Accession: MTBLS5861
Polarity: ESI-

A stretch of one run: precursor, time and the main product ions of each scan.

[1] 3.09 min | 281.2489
<mz_values>94.9825 109.8712 116.9280 124.0501 126.9041 126.9641 165.1270 198.0280 218.0479 237.0923 241.1465 263.7071 270.1438 281.2494</mz_values>
<intensity_values>5 4 7 7 69 5 7 8 6 6 7 4 7 100</intensity_values>

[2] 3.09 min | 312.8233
<mz_values>126.9046 172.0191 173.9983 184.0193 185.0502 199.0305 212.0387 227.0616 228.0668 229.0412 243.0175 255.2311 271.0515 272.0564</mz_values>
<intensity_values>100 4 3 2 2 7 1 8 1 6 1 3 33 1</intensity_values>

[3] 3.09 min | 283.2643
<mz_values>111.0814 126.9045 127.0161 149.0317 151.0388 151.0672 163.0009 163.9942 170.0457 181.1334 196.0252 213.0866 238.0609 283.2650</mz_values>
<intensity_values>5 28 5 6 5 4 4 4 4 4 4 5 5 100</intensity_values>

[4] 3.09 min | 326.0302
<mz_values>96.0453 99.9254 118.0304 134.0468 135.0490 210.0822 237.1129 238.0523 238.1946 239.0587 251.2049 282.2879 285.1836 297.3361</mz_values>
<intensity_values>7 7 8 97 8 6 7 100 5 11 6 6 5 6</intensity_values>

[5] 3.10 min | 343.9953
<mz_values>107.0365 196.0535 200.9737 212.0243 212.0763 226.9767 227.9858 254.0115 255.0681 256.0147 257.0129 283.2644 284.2631 343.9946</mz_values>
<intensity_values>21 40 49 46 31 25 31 22 21 100 38 61 31 44</intensity_values>

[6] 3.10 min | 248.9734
<mz_values>83.9200 112.0560 126.9040 130.0429 134.0598 147.9632 161.0437 162.0221 188.0575 199.1693 204.8574 206.9783 233.0859 248.9732</mz_values>
<intensity_values>2 3 3 2 3 2 2 5 2 2 3 1 3 100</intensity_values>

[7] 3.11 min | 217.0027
<mz_values>85.0297 99.9234 102.0329 111.0457 113.0220 116.9264 117.0150 132.9778 156.9491 161.0029 167.0097 178.0136 184.9686 203.0697</mz_values>
<intensity_values>77 89 49 85 84 77 100 64 61 80 47 73 34 72</intensity_values>

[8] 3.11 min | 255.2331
<mz_values>126.9283 132.9037 136.0036 136.9510 136.9657 142.9259 152.0352 181.1582 198.0454 209.1891 211.0721 213.1470 229.7635 255.2328</mz_values>
<intensity_values>3 5 6 7 3 5 3 5 3 4 3 4 3 100</intensity_values>

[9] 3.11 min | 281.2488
<mz_values>119.0119 119.0515 126.9045 137.0001 139.0011 160.9017 163.0032 166.0318 221.9278 222.7867 238.0538 239.0133 253.1026 281.2485</mz_values>
<intensity_values>8 9 36 6 7 6 10 11 11 8 8 9 9 100</intensity_values>

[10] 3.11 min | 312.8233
<mz_values>126.9045 126.9549 126.9767 172.0191 173.9981 199.0302 211.0285 227.0626 229.0414 243.0204 255.2313 257.0378 271.0515 272.0536</mz_values>
<intensity_values>100 1 2 4 2 12 2 8 4 2 4 1 34 4</intensity_values>

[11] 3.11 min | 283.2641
<mz_values>88.9990 101.0237 104.0520 120.9520 126.9051 163.9970 183.0144 212.2015 214.2096 223.2091 223.8637 230.0054 238.0508 283.2635</mz_values>
<intensity_values>5 5 6 4 13 5 4 5 5 5 4 5 5 100</intensity_values>

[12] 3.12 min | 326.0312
<mz_values>83.0805 118.0297 134.0469 135.0528 161.0376 212.0743 216.0415 238.0517 239.0540 255.0266 259.8622 285.1863 288.1340 307.0518</mz_values>
<intensity_values>11 4 55 9 5 8 5 100 25 4 6 7 4 7</intensity_values>

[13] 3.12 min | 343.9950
<mz_values>184.9426 192.0567 196.0509 200.9749 210.8852 212.0243 226.0483 226.9736 227.9843 256.0173 272.1537 276.0999 283.2625 300.0073</mz_values>
<intensity_values>35 30 29 61 24 33 45 25 24 68 25 26 100 41</intensity_values>

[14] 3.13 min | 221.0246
<mz_values>79.1143 89.9990 92.0496 93.0341 95.0257 97.9419 107.0897 111.0082 137.0408 161.8952 162.0686 162.1990 163.0129 181.0258</mz_values>
<intensity_values>25 38 48 100 40 18 45 23 41 51 41 19 46 56</intensity_values>

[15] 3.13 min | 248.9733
<mz_values>92.0222 103.9563 120.0454 121.0278 136.0030 137.9918 147.0095 153.0505 161.0587 162.0203 168.0520 183.1698 188.0552 248.9730</mz_values>
<intensity_values>2 4 7 2 2 2 5 2 2 12 2 2 4 100</intensity_values>

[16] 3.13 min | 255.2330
<mz_values>78.9571 81.0229 81.9308 96.9579 108.0202 110.0243 180.0802 184.0573 194.9918 208.1654 224.2474 237.2230 247.0037 255.2326</mz_values>
<intensity_values>11 6 4 6 9 7 5 5 8 4 4 5 3 100</intensity_values>

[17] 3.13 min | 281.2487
<mz_values>124.9863 126.9048 156.9816 164.8954 179.0451 182.1288 193.1552 223.0798 236.9565 238.0509 239.1115 240.9790 242.0195 281.2491</mz_values>
<intensity_values>10 39 11 10 10 12 12 10 11 12 13 11 12 100</intensity_values>

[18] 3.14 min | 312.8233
<mz_values>126.9045 126.9570 126.9772 172.0189 173.9980 184.0198 185.0491 199.0300 227.0613 229.0409 255.2342 271.0513 271.1442 272.0544</mz_values>
<intensity_values>100 1 2 5 4 2 1 9 7 5 5 39 2 7</intensity_values>

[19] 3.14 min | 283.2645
<mz_values>126.9038 135.0182 163.0896 184.0392 201.0284 207.9936 220.9715 224.1404 238.0506 238.9675 239.0578 255.0676 265.0139 283.2635</mz_values>
<intensity_values>33 5 5 5 9 8 5 5 5 7 6 6 4 100</intensity_values>

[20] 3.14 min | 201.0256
<mz_values>82.8898 83.0130 83.1044 99.0108 99.8857 99.9247 103.0545 109.8554 116.9267 127.1155 142.9322 180.2030</mz_values>
<intensity_values>13 39 21 29 13 21 35 23 100 31 21 16</intensity_values>

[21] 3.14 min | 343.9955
<mz_values>156.9457 182.9850 184.9401 185.9500 200.9707 212.0253 213.0281 226.9750 227.9694 256.0150 283.2669 284.2723 300.0052 343.9960</mz_values>
<intensity_values>31 28 45 40 54 80 29 54 25 80 100 38 38 30</intensity_values>

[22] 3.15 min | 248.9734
<mz_values>77.0424 85.0389 85.8765 91.0172 114.9365 133.0429 144.0118 162.1285 169.9948 203.8499 204.0768 211.8716 220.1392 248.9735</mz_values>
<intensity_values>4 3 3 6 4 3 4 4 2 2 4 2 2 100</intensity_values>

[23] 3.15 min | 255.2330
<mz_values>113.0595 135.0818 154.9593 162.9447 167.0524 173.0602 187.0188 195.9110 198.9285 212.0983 213.0312 218.9103 227.0445 255.2333</mz_values>
<intensity_values>4 5 4 7 4 3 5 4 6 4 4 4 6 100</intensity_values>

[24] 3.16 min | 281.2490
<mz_values>125.0340 126.9048 168.0556 181.1620 183.0337 193.9543 205.0258 211.2072 212.0713 214.0272 234.9672 267.0252 269.9920 281.2492</mz_values>
<intensity_values>5 36 5 8 5 5 5 7 7 7 5 5 5 100</intensity_values>

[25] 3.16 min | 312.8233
<mz_values>126.9048 126.9743 172.0182 173.9980 184.0197 185.0504 199.0300 211.0317 227.0613 228.0663 229.0400 255.2319 271.0520 272.0556</mz_values>
<intensity_values>100 2 4 5 2 2 11 2 15 2 6 3 51 6</intensity_values>

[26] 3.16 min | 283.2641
<mz_values>70.0299 99.0430 111.0436 112.9842 126.9044 152.9883 154.0631 173.0146 194.9387 195.0704 231.1209 239.2026 240.8604 283.2649</mz_values>
<intensity_values>2 3 3 3 18 4 3 3 3 3 4 4 3 100</intensity_values>

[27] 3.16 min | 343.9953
<mz_values>156.0810 162.1259 185.9484 219.9669 254.0425 256.0155 257.0078 263.1993 271.9797 283.2637 284.2672 300.0078 303.1711 343.9918</mz_values>
<intensity_values>36 39 36 46 40 56 45 45 42 100 58 50 35 35</intensity_values>

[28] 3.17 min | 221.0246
<mz_values>95.0123 96.0091 100.9825 107.0126 118.9940 121.0399 126.9051 133.0158 135.0084 152.0322 161.0028 163.9667 164.0012 190.0102</mz_values>
<intensity_values>76 47 64 47 98 38 75 34 46 36 100 42 47 48</intensity_values>

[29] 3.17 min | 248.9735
<mz_values>75.0237 79.9584 86.9370 108.8994 135.0102 149.9953 165.9952 185.1026 196.9136 204.0636 214.9232 216.9223 247.1729 248.9728</mz_values>
<intensity_values>3 3 3 3 3 4 3 2 4 2 3 4 4 100</intensity_values>

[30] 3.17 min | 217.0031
<mz_values>90.9683 96.9934 97.0396 97.9682 99.9232 106.0276 116.9261 118.9944 125.0353 149.0348 156.9796 161.0026 199.8501 200.8507</mz_values>
<intensity_values>50 59 46 87 45 40 61 82 49 44 82 100 84 70</intensity_values>

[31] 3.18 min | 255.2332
<mz_values>71.0136 81.0368 96.9600 98.9773 99.9260 132.0834 135.0433 172.8900 172.9647 178.9751 186.0214 223.0356 225.9985 255.2313</mz_values>
<intensity_values>8 10 7 6 7 9 7 6 7 9 8 8 7 100</intensity_values>

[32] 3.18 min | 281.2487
<mz_values>103.8622 116.9283 126.9045 141.0465 144.0788 164.1071 167.1100 173.9978 237.9923 238.0505 239.0576 266.8694 279.2160 281.2495</mz_values>
<intensity_values>3 5 56 4 5 6 7 5 4 11 8 5 3 100</intensity_values>

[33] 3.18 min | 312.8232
<mz_values>126.9047 126.9690 173.9987 184.0183 185.0154 185.0507 199.0300 211.0291 227.0618 228.0637 229.0419 255.2338 271.0513 272.0544</mz_values>
<intensity_values>100 2 7 2 2 3 7 3 11 3 6 3 39 2</intensity_values>

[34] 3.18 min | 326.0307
<mz_values>107.0372 112.9451 126.9073 134.0468 148.9406 166.0518 167.8108 196.0733 209.0478 212.0682 238.0508 239.0598 239.0824 239.1620</mz_values>
<intensity_values>6 5 5 55 6 5 6 6 5 6 100 9 8 6</intensity_values>

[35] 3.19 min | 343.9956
<mz_values>126.0565 148.0390 156.9873 184.9423 185.9471 200.9746 212.0215 213.0635 226.0618 227.9807 255.0657 261.8927 284.2646 299.1011</mz_values>
<intensity_values>36 40 34 74 42 100 50 32 30 79 85 35 73 37</intensity_values>

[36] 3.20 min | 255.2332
<mz_values>78.9472 87.0068 114.9378 116.0486 116.9286 127.0762 135.0085 177.0909 194.8964 201.0116 214.0476 222.9107 239.1683 255.2335</mz_values>
<intensity_values>6 5 6 5 9 4 8 7 4 6 7 4 9 100</intensity_values>

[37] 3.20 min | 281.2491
<mz_values>78.9562 99.9242 110.0259 116.9265 126.9045 127.0276 156.9398 167.0229 176.0710 181.0231 199.0707 212.1995 237.9984 281.2489</mz_values>
<intensity_values>5 4 8 7 77 7 7 6 6 6 6 8 12 100</intensity_values>

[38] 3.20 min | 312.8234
<mz_values>126.9045 126.9775 172.0198 173.9987 184.0189 185.0514 199.0300 211.0301 227.0627 229.0410 255.2338 271.0514 272.0537 273.0552</mz_values>
<intensity_values>100 2 2 2 1 2 6 2 6 4 2 25 3 1</intensity_values>

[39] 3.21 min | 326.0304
<mz_values>134.0473 140.0312 143.9476 151.0044 182.0219 196.0541 198.0427 211.0408 214.1261 238.0500 239.0537 250.9413 263.0389 283.0340</mz_values>
<intensity_values>63 10 13 6 7 8 7 7 6 100 30 8 8 7</intensity_values>

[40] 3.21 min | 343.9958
<mz_values>107.0381 131.9761 152.0660 166.8288 200.9721 212.0242 227.9811 250.1080 254.8738 256.0164 270.9093 283.2640 300.0043 343.9946</mz_values>
<intensity_values>18 19 27 19 25 57 23 18 21 76 21 100 40 23</intensity_values>

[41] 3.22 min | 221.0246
<mz_values>91.0189 93.0360 102.9634 107.0579 123.9021 126.9049 128.9321 150.0202 151.0215 161.0024 163.0132 175.8855 178.0135 204.9895</mz_values>
<intensity_values>34 23 34 17 26 34 17 20 20 100 42 16 70 15</intensity_values>

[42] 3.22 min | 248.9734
<mz_values>108.0222 110.0276 121.0280 124.9085 125.0288 133.0280 151.0426 161.0130 161.1954 162.0195 177.8713 196.9161 206.2205 248.9725</mz_values>
<intensity_values>3 2 8 1 2 3 1 2 1 13 1 2 1 100</intensity_values>

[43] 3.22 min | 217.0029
<mz_values>81.0336 86.9773 114.9384 114.9699 116.9278 118.9924 125.0230 131.0014 131.0701 142.9256 143.0460 156.9823 159.0177 161.0030</mz_values>
<intensity_values>52 27 34 27 100 28 29 50 57 43 40 92 38 41</intensity_values>

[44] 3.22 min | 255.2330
<mz_values>81.0329 108.0202 109.0650 116.9296 118.0307 126.9282 135.0113 136.9496 155.0351 165.9760 166.9190 180.9555 212.0439 255.2339</mz_values>
<intensity_values>6 4 8 6 6 7 5 6 7 6 4 4 7 100</intensity_values>

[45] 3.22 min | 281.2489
<mz_values>93.0329 126.9052 134.0235 139.0738 139.1133 140.9984 142.9263 155.1417 167.0167 201.1395 206.0492 238.9631 240.9749 281.2488</mz_values>
<intensity_values>7 35 9 8 6 6 7 7 8 8 5 6 5 100</intensity_values>

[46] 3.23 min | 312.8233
<mz_values>126.9046 126.9567 126.9804 172.0198 173.9989 185.0508 199.0312 211.0279 227.0619 229.0409 255.2321 271.0518 272.0544</mz_values>
<intensity_values>100 1 1 4 2 1 5 1 6 6 1 28 2</intensity_values>

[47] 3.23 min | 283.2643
<mz_values>84.9955 118.9331 121.0304 126.9044 129.0219 150.9912 213.2026 223.2085 226.0868 227.1111 239.0593 256.9011 266.1202 283.2658</mz_values>
<intensity_values>3 4 3 46 8 5 4 6 5 5 4 5 7 100</intensity_values>

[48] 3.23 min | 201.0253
<mz_values>76.9816 83.0122 116.9276 117.0200 118.0298 126.9275 131.0145 140.9296 142.8980 142.9247 158.9441 160.8912 175.0280 199.0989</mz_values>
<intensity_values>47 30 100 43 44 47 30 79 54 75 80 44 24 25</intensity_values>

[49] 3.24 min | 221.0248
<mz_values>89.0399 91.0193 93.0344 109.0439 110.0363 118.9942 137.0389 159.0443 161.0056 161.0342 163.9982 165.0570 181.1198 196.9615</mz_values>
<intensity_values>47 82 62 49 54 48 30 34 100 49 71 52 34 32</intensity_values>

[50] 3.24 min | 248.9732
<mz_values>93.0321 98.8812 98.9130 121.0268 126.9087 129.0710 160.0431 162.0199 190.0140 196.9212 198.9057 207.1377 216.7655 248.9737</mz_values>
<intensity_values>3 1 2 3 2 3 4 2 2 2 2 4 1 100</intensity_values>

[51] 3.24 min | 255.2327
<mz_values>90.1037 99.9260 108.1385 111.0786 116.9311 129.0537 146.0180 150.8325 155.8692 162.0850 180.1080 188.1892 235.2028 255.2329</mz_values>
<intensity_values>2 4 2 3 2 4 3 3 2 2 3 2 4 100</intensity_values>

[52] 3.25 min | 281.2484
<mz_values>109.0646 116.0453 116.9279 119.0486 126.9048 146.9713 151.0439 179.0551 210.0511 212.0745 220.9467 224.1147 238.0503 281.2484</mz_values>
<intensity_values>8 10 11 7 44 12 10 12 11 8 10 7 25 100</intensity_values>

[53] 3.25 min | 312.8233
<mz_values>126.9047 126.9808 172.0183 173.9982 185.0149 185.0506 199.0303 211.0303 227.0620 228.0625 229.0422 255.2346 271.0517 272.0572</mz_values>
<intensity_values>100 1 5 5 2 3 10 2 9 2 6 4 41 4</intensity_values>

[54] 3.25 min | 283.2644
<mz_values>125.0989 126.9047 141.9569 164.9376 174.0547 174.9774 180.9550 200.0067 203.0212 212.2035 227.9408 253.0226 268.0624 283.2641</mz_values>
<intensity_values>4 31 4 5 4 4 6 5 5 8 4 6 3 100</intensity_values>

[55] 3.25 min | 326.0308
<mz_values>92.0249 107.0368 134.0464 135.0493 153.1254 212.0711 238.0493 239.0555 240.0591 253.1342 281.2886 282.0433 285.0591 311.0212</mz_values>
<intensity_values>5 5 55 7 4 7 100 20 9 5 7 6 4 4</intensity_values>

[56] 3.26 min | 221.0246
<mz_values>75.9912 89.0415 118.9941 122.9775 136.0387 137.0240 139.9769 150.0991 153.0559 161.0042 163.0130 166.0540 206.9816 221.0224</mz_values>
<intensity_values>45 35 100 55 47 48 28 42 45 67 43 48 44 32</intensity_values>

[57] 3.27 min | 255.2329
<mz_values>78.9590 100.9321 109.0279 118.0306 125.8999 143.0354 167.9279 172.0521 181.0160 200.0468 215.0893 229.0319 242.9190 255.2333</mz_values>
<intensity_values>6 5 6 7 4 5 4 5 12 5 6 6 4 100</intensity_values>

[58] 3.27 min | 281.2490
<mz_values>126.9038 139.0059 150.0534 157.0396 163.0750 164.0005 164.0760 210.0151 225.9991 232.9733 237.9944 238.0479 238.8496 281.2486</mz_values>
<intensity_values>54 6 7 5 6 5 4 6 6 5 7 10 6 100</intensity_values>

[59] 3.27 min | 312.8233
<mz_values>126.9046 126.9567 126.9653 172.0207 173.9993 185.0513 199.0311 227.0616 229.0413 255.2332 271.0513 272.0557</mz_values>
<intensity_values>100 1 1 2 3 2 8 9 3 2 28 3</intensity_values>

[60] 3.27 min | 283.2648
<mz_values>114.9343 122.0614 126.9043 155.1077 162.9480 171.1054 183.0683 198.0424 201.0231 212.1995 216.0160 238.0523 243.0445 283.2646</mz_values>
<intensity_values>5 3 32 5 3 3 4 3 8 7 5 7 4 100</intensity_values>

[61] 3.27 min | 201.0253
<mz_values>87.0190 102.9999 114.9329 116.9270 129.0549 141.9282 142.9247 156.0840 159.0064 159.8749 159.8909 172.1170 174.0376 185.0827</mz_values>
<intensity_values>27 57 43 72 28 65 90 45 36 20 100 21 39 26</intensity_values>

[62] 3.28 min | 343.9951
<mz_values>146.0270 172.9781 183.9982 192.9673 200.9740 212.0247 226.9734 227.9830 254.0171 255.2281 256.0148 283.2631 300.0055 343.9945</mz_values>
<intensity_values>13 18 22 23 15 71 13 30 22 17 100 31 16 24</intensity_values>

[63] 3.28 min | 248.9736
<mz_values>78.9580 80.9637 94.9938 97.9046 108.0246 119.0601 120.0455 126.9044 150.0049 162.0212 204.8560 206.8656 209.0889 248.9725</mz_values>
<intensity_values>5 2 3 2 2 3 3 2 3 5 2 2 2 100</intensity_values>

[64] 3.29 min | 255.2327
<mz_values>76.8988 83.0525 92.9714 102.0335 127.0090 149.1959 149.8206 160.0444 162.0246 168.9944 212.0363 232.8513 236.1742 255.2325</mz_values>
<intensity_values>2 5 2 4 3 3 2 3 2 3 2 2 5 100</intensity_values>

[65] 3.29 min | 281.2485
<mz_values>116.9277 118.0314 126.0028 126.9058 146.0808 151.0405 162.9971 176.0765 186.9850 190.8337 212.0767 213.1317 223.2087 281.2484</mz_values>
<intensity_values>6 7 5 43 5 11 6 5 7 7 5 4 5 100</intensity_values>

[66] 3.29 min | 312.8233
<mz_values>126.9047 126.9569 126.9797 172.0192 173.9991 185.0501 199.0300 211.0313 227.0618 229.0422 255.2349 257.0361 271.0521 272.0548</mz_values>
<intensity_values>100 1 2 2 4 2 10 2 10 4 3 2 35 6</intensity_values>

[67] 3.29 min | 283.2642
<mz_values>92.0255 95.0497 98.9424 126.9049 152.9842 163.0123 188.0006 191.0469 205.9813 223.1003 237.9987 265.2580 267.1923 283.2650</mz_values>
<intensity_values>7 4 5 46 5 4 4 4 5 7 4 7 8 100</intensity_values>

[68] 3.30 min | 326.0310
<mz_values>92.0254 100.9329 107.0344 115.9223 134.0464 135.0500 143.0721 146.0271 195.0525 199.1365 238.0511 239.0565 281.1538 286.0694</mz_values>
<intensity_values>6 6 6 6 79 8 8 8 7 7 100 11 7 7</intensity_values>

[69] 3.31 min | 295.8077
<mz_values>118.0294 126.9043 127.0519 133.0664 152.9320 155.1098 180.0322 183.1718 196.9683 249.2389 251.2382 251.8259 252.7128 254.0463</mz_values>
<intensity_values>13 63 11 12 10 13 11 10 16 13 17 12 11 100</intensity_values>

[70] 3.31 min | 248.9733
<mz_values>78.9565 91.0183 112.9343 121.0645 126.9080 135.0056 147.0282 162.0205 165.0655 166.0500 210.0410 216.9307 244.2385 248.9735</mz_values>
<intensity_values>3 2 2 2 4 2 4 5 4 2 3 2 2 100</intensity_values>

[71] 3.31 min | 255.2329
<mz_values>85.0289 99.9256 118.8901 126.0643 154.9165 167.0470 175.9987 179.1207 204.9056 211.0381 211.1788 238.8689 239.0839 255.2341</mz_values>
<intensity_values>7 10 4 6 6 6 4 6 6 7 6 5 5 100</intensity_values>

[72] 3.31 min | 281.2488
<mz_values>85.0288 112.9878 126.9049 146.0262 177.0196 193.0869 194.1032 204.9577 224.0298 230.8474 237.0965 238.0427 247.0110 281.2497</mz_values>
<intensity_values>6 5 41 6 4 3 5 4 8 4 5 9 5 100</intensity_values>

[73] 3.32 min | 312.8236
<mz_values>126.9047 126.9568 126.9687 172.0189 173.9978 185.0154 185.0523 199.0300 227.0616 228.0643 229.0411 255.2326 271.0515 272.0555</mz_values>
<intensity_values>100 1 2 3 3 1 2 9 10 2 4 3 39 5</intensity_values>

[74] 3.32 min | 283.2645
<mz_values>78.9601 99.0064 116.9267 126.9052 126.9554 133.0148 195.0482 195.9489 200.0366 212.2017 227.2006 241.0570 267.1514 283.2634</mz_values>
<intensity_values>2 2 3 28 2 3 3 3 2 4 2 2 3 100</intensity_values>

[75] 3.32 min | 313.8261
<mz_values>126.9045 172.0191 173.9989 184.0194 185.0166 185.0504 199.0294 200.0410 211.0304 227.0625 229.0403 255.2327 271.0527 272.0551</mz_values>
<intensity_values>100 3 5 2 2 4 12 3 3 14 8 6 65 4</intensity_values>

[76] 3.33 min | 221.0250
<mz_values>100.9822 106.9526 117.0110 118.9934 126.9036 135.0812 136.0389 137.0238 141.0170 161.0047 161.0427 164.0354 192.2100 195.9902</mz_values>
<intensity_values>21 31 24 82 100 28 25 43 28 62 35 27 26 22</intensity_values>

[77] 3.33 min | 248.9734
<mz_values>96.0233 120.0471 125.9022 129.9493 136.9073 159.8987 161.0485 162.0192 164.0356 171.1387 178.9863 195.0616 223.1377 248.9738</mz_values>
<intensity_values>3 3 3 3 3 3 3 5 3 3 3 4 3 100</intensity_values>

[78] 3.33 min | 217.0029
<mz_values>89.0387 99.9277 105.0201 116.9274 118.9914 123.0564 132.9828 144.0103 146.0614 161.0048 173.0143 174.9915 183.9476 199.8530</mz_values>
<intensity_values>45 50 34 100 95 55 42 45 52 77 44 56 35 47</intensity_values>

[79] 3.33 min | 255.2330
<mz_values>78.9567 95.0484 96.9586 110.0374 125.8983 135.0094 136.0047 136.9508 150.0549 168.9349 169.0042 197.9146 211.0434 255.2346</mz_values>
<intensity_values>4 9 5 5 7 5 6 3 4 3 7 7 5 100</intensity_values>

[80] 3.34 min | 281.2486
<mz_values>78.9581 96.9594 126.9045 142.9260 211.0308 223.0221 223.0489 225.1493 227.0636 238.0493 241.8047 263.0900 264.0674 281.2489</mz_values>
<intensity_values>4 6 38 8 4 4 5 7 4 13 4 4 7 100</intensity_values>

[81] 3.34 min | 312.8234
<mz_values>126.9046 126.9560 172.0192 173.9989 184.0170 185.0509 199.0310 211.0291 212.0363 227.0617 229.0400 255.2334 271.0517 272.0558</mz_values>
<intensity_values>100 1 1 3 1 2 6 1 1 11 4 2 31 3</intensity_values>

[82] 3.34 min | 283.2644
<mz_values>126.9047 127.0393 140.0719 152.0356 160.0428 165.0571 171.0639 184.0362 184.1151 201.0686 210.0080 242.0665 265.2549 283.2643</mz_values>
<intensity_values>34 3 3 2 3 2 4 6 3 4 3 3 2 100</intensity_values>

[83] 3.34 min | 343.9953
<mz_values>122.0321 161.0307 168.9762 212.0247 217.0590 226.9751 227.9840 254.0094 256.0129 283.2643 284.2729 300.0057 309.7728 343.9921</mz_values>
<intensity_values>16 17 31 60 22 95 43 17 46 100 27 33 17 14</intensity_values>

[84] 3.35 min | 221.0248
<mz_values>85.0292 91.0202 93.0330 101.9361 102.9864 118.9938 123.9033 141.0163 151.0420 155.1434 161.0016 163.9943 178.0516 183.9521</mz_values>
<intensity_values>46 63 46 32 35 56 57 33 60 52 100 37 40 41</intensity_values>

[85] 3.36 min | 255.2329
<mz_values>78.9558 99.9251 133.9494 133.9677 136.9509 138.9365 141.0724 149.0211 152.0014 152.1791 156.9403 166.0508 234.9749 255.2330</mz_values>
<intensity_values>6 9 4 5 4 6 4 6 6 4 6 7 4 100</intensity_values>

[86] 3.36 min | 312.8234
<mz_values>126.9048 126.9560 126.9811 172.0197 173.9997 184.0198 185.0515 199.0302 227.0620 229.0397 255.2332 257.0345 271.0517 272.0550</mz_values>
<intensity_values>100 1 1 4 4 1 2 9 8 5 2 2 39 4</intensity_values>

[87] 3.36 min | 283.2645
<mz_values>126.9048 151.0776 159.9574 164.8800 180.0298 185.0452 188.0237 211.0512 212.8991 221.9919 223.0951 265.1786 268.9718 283.2654</mz_values>
<intensity_values>60 4 2 2 4 3 3 3 3 3 5 4 3 100</intensity_values>

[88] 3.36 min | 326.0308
<mz_values>134.0241 134.0466 135.0501 184.0169 209.0480 210.0483 211.0661 238.0520 239.0529 241.0355 263.1246 281.2847 282.2918 290.7965</mz_values>
<intensity_values>5 44 11 5 8 6 4 100 9 4 5 8 4 5</intensity_values>

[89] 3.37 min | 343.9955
<mz_values>142.9654 158.9622 172.9778 184.9396 185.9482 212.0249 212.9551 214.9271 226.9735 256.0147 257.0108 273.0561 283.2637 300.0074</mz_values>
<intensity_values>18 23 20 36 20 96 19 19 55 57 24 16 100 62</intensity_values>

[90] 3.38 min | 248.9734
<mz_values>75.0099 77.9664 93.0209 101.9320 112.0381 116.8507 117.0330 151.0366 162.0207 166.0220 190.0542 207.0646 238.1588 248.9735</mz_values>
<intensity_values>1 3 2 3 3 1 2 2 8 3 1 3 2 100</intensity_values>

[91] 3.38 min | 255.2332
<mz_values>112.0033 112.0398 122.9754 148.0520 151.0254 185.0626 194.9350 196.9699 209.0010 213.1281 213.2332 237.2254 237.7650 255.2346</mz_values>
<intensity_values>2 3 2 4 8 7 4 4 3 5 2 7 6 100</intensity_values>
